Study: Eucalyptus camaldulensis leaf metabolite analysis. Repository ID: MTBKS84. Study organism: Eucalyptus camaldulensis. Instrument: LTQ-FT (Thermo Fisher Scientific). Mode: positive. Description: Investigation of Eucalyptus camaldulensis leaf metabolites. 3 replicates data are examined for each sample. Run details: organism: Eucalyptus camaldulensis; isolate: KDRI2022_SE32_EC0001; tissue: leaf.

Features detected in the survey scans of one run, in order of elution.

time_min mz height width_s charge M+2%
29.97 498.232 1.1e4 7 - -
30.01 308.001 5.4e4 25 - -
30.01 613.212 4.9e4 10 - -
30.01 608.256 4.3e4 9 - -
30.01 496.276 1.7e4 10 - -
30.01 311.995 1.7e4 10 - -
30.01 310.095 1.4e4 10 - -
30.01 539.193 1.4e4 10 - -
30.01 501.231 1.1e4 15 - -
30.04 235.177 5.2e4 54 1 -
30.04 376.028 3.5e4 105 1 89
30.04 516.190 1.9e4 12 1 -
30.04 610.259 1.7e4 50 - -
30.04 380.022 1.5e4 42 - -
30.04 479.249 1.3e4 7 - -
30.04 617.245 1.2e4 8 - -
30.04 1107.459 1.2e4 8 1 -
30.04 491.336 1.1e4 44 - -
30.04 359.743 1.1e4 44 - -
30.06 309.999 3.2e4 12 - -
30.06 583.201 3.0e4 12 - -
30.06 578.246 2.2e4 13 1 -
30.06 521.145 1.9e4 10 - -
30.06 516.218 1.6e4 8 - -
30.06 540.613 1.3e4 32 - -
30.06 583.134 1.3e4 12 - -
30.09 507.114 3.0e4 11 - -
30.09 561.219 2.1e4 8 - -
30.11 473.106 2.2e4 13 - -
30.11 379.100 1.7e4 13 - -
30.14 374.145 2.2e4 8 - -
30.14 614.173 1.4e4 15 - -
30.14 451.124 1.4e4 8 - -
30.14 620.162 1.2e4 10 - -
30.16 371.171 6.0e4 10 - -
30.16 377.042 3.2e4 18 - -
30.16 520.276 3.0e4 8 - -
30.16 525.232 2.8e4 8 - -
30.16 379.039 2.8e4 37 - -
30.19 271.188 1.9e4 24 - -
30.19 502.229 1.3e4 10 - -
30.25 556.240 5.6e4 10 1 -
30.25 497.164 1.8e4 8 - -
30.25 664.188 1.5e4 10 - -
30.25 452.286 1.3e4 7 - -
30.25 422.202 1.2e4 9 - -
30.28 308.002 4.7e4 9 - -
30.28 467.153 3.1e4 10 - -
30.28 540.265 2.1e4 7 - -
30.28 810.402 2.0e4 47 1 -
30.28 609.272 1.8e4 37 - -
30.28 462.198 1.3e4 15 - -
30.31 611.162 3.7e4 10 - -
30.31 633.143 1.2e4 10 - -
30.33 427.195 4.3e4 9 - -
30.33 639.097 2.7e4 8 - -
30.33 634.141 1.3e4 6 - -
30.36 236.184 2.1e4 30 - -
30.38 422.239 3.2e4 9 - -
30.41 583.201 3.8e4 10 - -
30.41 578.246 3.2e4 10 - -
30.41 525.232 2.7e4 11 - -
30.41 311.995 1.5e4 23 - -
30.41 411.199 1.4e4 17 - -
30.43 561.219 3.5e4 10 - -
30.43 377.042 2.7e4 14 - -
30.43 243.606 1.6e4 13 - -
30.43 555.204 1.1e4 13 - -
30.46 465.242 3.6e4 10 1 -
30.46 484.207 3.2e4 10 2 -
30.46 721.390 2.7e4 13 - -
30.46 1042.474 2.1e4 8 - -
30.46 1047.430 1.6e4 8 - -
30.46 989.460 1.5e4 8 - -
30.46 269.793 1.1e4 21 - -
30.46 333.191 1.1e4 13 - -
30.48 946.488 7.2e4 8 1 -
30.48 465.218 4.5e4 10 1 -
30.48 549.186 3.5e4 11 1 -
30.48 272.607 2.0e4 10 - -
30.48 951.382 1.4e4 7 - -
30.48 488.208 1.4e4 11 - -
30.48 946.427 1.2e4 7 - -
30.48 1043.032 1.1e4 7 - -
30.50 900.519 7.1e4 8 1 -
30.50 837.523 4.0e4 10 1 -
30.50 905.474 3.7e4 8 1 -
30.50 883.492 3.7e4 7 1 -
30.50 461.223 2.7e4 7 2 -
30.50 693.337 1.5e4 7 - -
30.50 371.207 1.4e4 10 - -
30.50 270.136 1.3e4 11 - -
30.50 436.278 1.2e4 8 - -
30.52 441.233 2.5e4 11 1 -
30.52 436.298 1.3e4 7 - -
30.52 900.463 1.3e4 8 - -
30.52 539.536 1.2e4 22 - -
30.55 618.204 5.1e4 10 1 -
30.55 601.177 3.2e4 9 - -
30.55 829.353 2.2e4 10 - -
30.57 623.159 5.0e4 10 1 -
30.60 426.197 1.9e4 10 - -
30.60 431.153 1.7e4 8 - -
30.60 523.216 1.5e4 16 - -
30.60 539.596 1.2e4 11 - -
30.60 307.997 1.1e4 28 - -
30.62 433.114 2.0e4 11 - -
30.65 395.192 3.7e4 12 - -
30.65 657.080 2.4e4 9 1 -
30.65 652.283 1.7e4 9 - -
30.65 309.991 1.0e4 27 - -
30.67 417.174 2.5e4 11 - -
30.67 412.218 2.3e4 15 - -
30.70 497.164 3.0e4 11 - -
30.70 311.995 1.6e4 27 - -
30.73 467.153 3.5e4 11 1 -
30.73 499.216 2.1e4 8 - -
30.73 476.250 2.0e4 6 - -
30.73 438.234 1.9e4 11 - -
30.73 494.261 1.9e4 8 - -
30.73 462.198 1.3e4 10 - -
30.73 459.223 1.3e4 6 - -
30.73 510.089 1.1e4 9 - -
30.75 443.190 2.3e4 12 - -
30.80 271.188 1.8e4 12 - -
30.83 428.197 2.8e4 5 - -
30.85 455.249 4.8e4 12 1 -
30.85 501.231 3.9e4 10 - -
30.85 665.209 2.8e4 10 - -
30.85 849.245 1.1e4 12 - -
30.85 610.275 1.0e4 18 - -
30.87 477.231 4.1e4 12 1 -
30.87 472.276 3.9e4 9 - -
30.87 427.181 3.5e4 10 1 -
30.87 436.291 3.4e4 10 - -
30.87 441.246 2.8e4 12 - -
30.87 422.227 2.0e4 10 1 -
30.87 329.160 1.6e4 13 - -
30.87 405.201 1.4e4 10 - -
30.87 831.401 1.3e4 6 - -
30.92 355.173 2.1e4 9 - -
30.95 309.998 3.8e4 102 - -
30.95 499.182 3.3e4 8 - -
30.95 481.171 3.3e4 9 - -
30.95 516.208 3.2e4 11 - -
30.95 810.402 2.0e4 29 2 -
30.95 271.188 1.6e4 16 - -
30.95 511.179 1.3e4 11 - -
30.95 494.170 1.2e4 6 - -
30.97 521.164 4.6e4 8 - -
30.97 634.271 2.3e4 10 1 -
30.97 506.224 1.6e4 8 - -
30.97 419.228 1.5e4 10 - -
30.97 502.232 1.5e4 14 - -
30.97 507.185 1.3e4 8 - -
30.97 659.125 1.2e4 9 - -
31.00 639.227 3.1e4 10 1 -
31.00 441.210 2.3e4 8 - -
31.05 459.223 3.6e4 7 - -
31.05 525.232 1.8e4 8 - -
31.05 575.211 1.4e4 8 - -
31.09 503.250 2.5e4 13 - -
31.09 565.227 2.2e4 15 - -
31.09 431.153 1.8e4 13 - -
31.11 494.261 5.7e4 8 1 -
31.11 499.216 5.5e4 10 1 -
31.11 610.273 4.1e4 11 - -
31.11 488.219 4.1e4 8 - -
31.11 631.132 3.0e4 10 - -
31.11 481.136 2.6e4 10 - -
31.11 426.198 2.1e4 8 - -
31.11 482.255 2.0e4 10 - -
31.11 311.995 1.8e4 18 - -
31.11 560.271 1.7e4 18 - -
31.11 487.225 1.5e4 13 - -
31.11 378.029 1.3e4 8 - -
31.13 615.228 4.1e4 8 - -
31.13 648.158 1.5e4 9 - -
31.16 433.113 3.7e4 11 - -
31.16 391.192 2.7e4 18 - -
31.16 653.112 1.8e4 9 - -
31.19 236.184 2.3e4 23 - -
31.22 508.117 1.2e4 9 - -
31.24 668.220 6.4e4 13 1 -
31.24 673.176 4.5e4 9 - -
31.24 651.193 1.9e4 9 - -
31.24 391.200 1.7e4 9 - -
31.26 309.998 3.9e4 7 - -
31.26 668.189 1.4e4 9 - -
31.26 386.229 1.2e4 10 - -
31.26 485.199 1.1e4 9 - -
31.26 811.374 1.1e4 38 - -
31.29 391.184 4.1e4 11 - -
31.29 381.036 1.1e4 42 - -
31.29 588.265 1.1e4 11 - -
31.31 386.239 5.0e4 13 - -
31.31 503.249 3.6e4 8 - -
31.31 493.263 3.1e4 34 - -
31.31 525.232 3.0e4 8 - -
31.31 1119.731 2.5e4 16 - -
